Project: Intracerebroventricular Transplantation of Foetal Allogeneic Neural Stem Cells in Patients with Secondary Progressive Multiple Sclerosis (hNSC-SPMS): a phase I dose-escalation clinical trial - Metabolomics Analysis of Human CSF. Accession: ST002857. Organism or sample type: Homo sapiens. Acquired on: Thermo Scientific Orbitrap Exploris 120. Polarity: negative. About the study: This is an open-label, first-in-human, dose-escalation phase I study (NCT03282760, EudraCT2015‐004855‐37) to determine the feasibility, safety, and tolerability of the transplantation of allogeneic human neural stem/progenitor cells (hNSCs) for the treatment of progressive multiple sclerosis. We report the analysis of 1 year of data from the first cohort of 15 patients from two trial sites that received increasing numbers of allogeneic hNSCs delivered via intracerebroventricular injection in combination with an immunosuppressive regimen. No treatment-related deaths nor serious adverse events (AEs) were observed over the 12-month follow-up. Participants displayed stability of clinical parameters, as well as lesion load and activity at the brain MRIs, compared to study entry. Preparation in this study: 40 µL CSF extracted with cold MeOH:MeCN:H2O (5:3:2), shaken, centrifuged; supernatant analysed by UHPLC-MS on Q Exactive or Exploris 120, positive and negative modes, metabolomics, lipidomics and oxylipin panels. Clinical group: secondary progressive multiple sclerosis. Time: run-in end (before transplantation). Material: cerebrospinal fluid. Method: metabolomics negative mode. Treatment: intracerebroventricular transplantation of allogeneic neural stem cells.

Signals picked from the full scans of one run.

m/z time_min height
161.914 2.09 8.3e4
405.268 2.09 8.3e4
173.829 2.09 8.0e4
287.223 2.09 7.7e4
114.920 2.09 7.4e4
409.262 2.09 6.4e4
365.265 2.10 1.4e6
157.123 2.10 6.2e5
671.100 2.10 5.2e5
417.341 2.10 5.1e5
371.138 2.10 4.8e5
156.912 2.10 4.2e5
306.197 2.10 3.8e5
443.196 2.10 3.1e5
444.245 2.10 3.0e5
917.479 2.10 2.5e5
253.217 2.10 2.1e5
284.268 2.10 1.6e5
352.202 2.10 1.5e5
158.911 2.10 1.4e5
403.325 2.10 1.3e5
803.196 2.10 1.3e5
174.887 2.10 1.3e5
669.121 2.10 1.2e5
226.801 2.10 9.0e4
98.025 2.10 7.5e4
519.391 2.10 5.4e5
445.239 2.10 5.0e5
392.309 2.10 4.5e5
169.834 2.10 4.4e5
446.170 2.10 4.1e5
352.206 2.10 3.9e5
534.410 2.10 3.4e5
417.322 2.10 3.2e5
429.180 2.10 3.1e5
343.171 2.10 3.0e5
177.092 2.10 3.0e5
596.102 2.10 2.7e5
256.236 2.10 2.4e5
335.117 2.10 2.3e5
193.087 2.10 2.3e5
449.295 2.10 2.2e5
673.098 2.10 2.2e5
597.099 2.10 2.2e5
426.189 2.10 1.9e5
405.304 2.10 1.5e5
68.996 2.10 1.1e5
85.030 2.10 1.0e5
121.944 2.10 7.6e4
379.216 2.11 1.2e6
300.981 2.11 1.1e6
387.097 2.11 1.0e6
357.014 2.11 9.8e5
127.001 2.11 1.3e6
242.038 2.11 1.3e6
93.019 2.12 1.1e6
301.006 2.12 1.1e6
545.264 2.12 8.8e5
150.009 2.12 6.0e5
286.065 2.12 8.0e5
383.175 2.12 6.4e5
383.157 2.12 6.4e5
361.063 2.13 1.0e6
359.048 2.13 1.3e6
180.067 2.13 3.3e5
419.284 2.13 3.3e5
405.304 2.13 3.0e5
341.174 2.14 1.2e6
445.239 2.14 6.3e5
443.141 2.14 5.5e5
411.170 2.14 5.3e5
443.196 2.14 5.1e5
156.912 2.14 3.6e5
201.906 2.14 1.7e5
118.927 2.14 1.4e5
263.060 2.14 8.3e5
530.049 2.14 7.3e5
421.148 2.14 5.8e5
371.138 2.14 5.2e5
247.843 2.14 4.0e5
329.288 2.14 2.8e5
147.947 2.14 2.6e5
525.201 2.14 2.5e5
155.002 2.14 2.2e5
392.317 2.14 1.9e5
341.197 2.14 1.6e5
347.094 2.14 1.5e5
447.064 2.14 1.1e6
449.043 2.14 1.1e6
357.014 2.14 1.0e6
245.845 2.14 4.0e5
203.108 2.14 3.5e5
593.122 2.14 1.7e5
136.863 2.15 6.9e5
501.051 2.15 3.3e5
411.001 2.15 3.2e5
404.292 2.15 1.2e5
313.202 2.15 2.5e5
311.117 2.15 2.4e5
426.359 2.15 2.2e5
94.925 2.15 1.8e5
147.959 2.15 1.6e5
275.036 2.16 1.4e6
671.100 2.16 1.4e6
277.033 2.16 6.9e5
367.161 2.16 4.0e5
467.232 2.16 3.9e5
366.163 2.16 3.3e5
417.322 2.16 3.0e5
463.113 2.16 2.1e5
343.267 2.16 1.7e5
303.075 2.16 1.2e6
461.116 2.16 6.6e5
168.020 2.16 5.1e5
169.017 2.16 3.1e5
103.040 2.16 2.5e5
171.103 2.16 2.3e5
138.860 2.16 1.6e5
625.246 2.17 8.0e5
503.114 2.17 7.8e5
136.892 2.17 7.1e5
167.837 2.17 5.3e5
207.139 2.17 4.5e5
674.098 2.17 4.3e5
521.137 2.17 3.5e5
391.289 2.17 2.8e5
797.127 2.17 2.7e5
685.151 2.17 2.6e5
535.412 2.17 2.2e5
369.301 2.17 2.2e5
611.329 2.17 2.2e5
721.128 2.17 2.1e5
169.834 2.17 5.8e5
135.895 2.17 4.4e5
359.262 2.17 2.5e5
171.832 2.17 2.1e5
527.253 2.17 1.7e5
820.607 2.17 1.2e5
549.290 2.17 1.2e5
253.075 2.18 1.0e6
237.044 2.18 3.5e5
420.152 2.18 3.3e5
429.180 2.18 3.3e5
352.202 2.18 2.7e5
403.325 2.18 2.3e5
357.247 2.18 2.2e5
449.043 2.18 1.2e6
452.072 2.18 8.2e5
446.170 2.18 8.2e5
463.328 2.18 6.0e5
239.126 2.18 5.7e5
375.059 2.18 5.6e5
745.118 2.18 2.9e5
375.079 2.19 5.8e5
282.995 2.19 4.0e5
357.068 2.19 3.0e5
469.292 2.19 2.6e5
435.278 2.19 1.7e5
525.041 2.19 1.6e5
160.038 2.19 1.5e5
227.793 2.19 1.2e5
150.009 2.19 1.0e5
149.945 2.19 9.8e4
335.003 2.19 1.4e6
347.029 2.19 1.1e6
587.221 2.19 4.1e5
120.032 2.19 3.4e5
255.197 2.19 2.5e5
367.047 2.19 1.5e5
137.892 2.19 1.3e5
509.064 2.19 8.5e5
495.049 2.19 4.2e5
277.181 2.19 3.1e5
316.057 2.19 2.4e5
387.125 2.19 1.8e5
129.056 2.19 1.6e5
223.082 2.19 1.2e5
249.841 2.19 7.9e4
352.207 2.20 4.8e5
670.176 2.20 2.7e5
174.887 2.20 1.7e5
182.955 2.20 1.3e5
731.066 2.20 1.0e5
161.046 2.20 8.2e5
445.353 2.20 1.9e5
281.249 2.20 1.7e5
441.048 2.20 1.6e5
214.833 2.20 1.1e5
217.123 2.20 9.4e4
315.021 2.21 3.0e5
253.181 2.21 2.6e5
160.936 2.21 1.8e5
357.123 2.21 1.4e5
308.198 2.21 1.3e5
387.294 2.21 1.1e5
143.108 2.21 9.2e4
255.233 2.21 1.3e6
893.156 2.21 9.1e5
327.218 2.21 7.5e5
313.238 2.21 6.7e5
